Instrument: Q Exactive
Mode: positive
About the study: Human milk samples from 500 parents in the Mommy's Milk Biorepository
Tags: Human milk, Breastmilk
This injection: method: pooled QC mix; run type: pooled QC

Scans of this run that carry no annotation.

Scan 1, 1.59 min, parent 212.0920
strong (>30%): 88.076 212.092 194.082 134.060 185.071 149.071 111.044 81.070 195.077 184.087

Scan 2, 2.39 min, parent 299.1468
strong (>30%): 299.147
medium (5-30%): 89.060 74.097
weak (<5%): 95.086 133.086 57.070 258.946 156.011 252.033 110.059
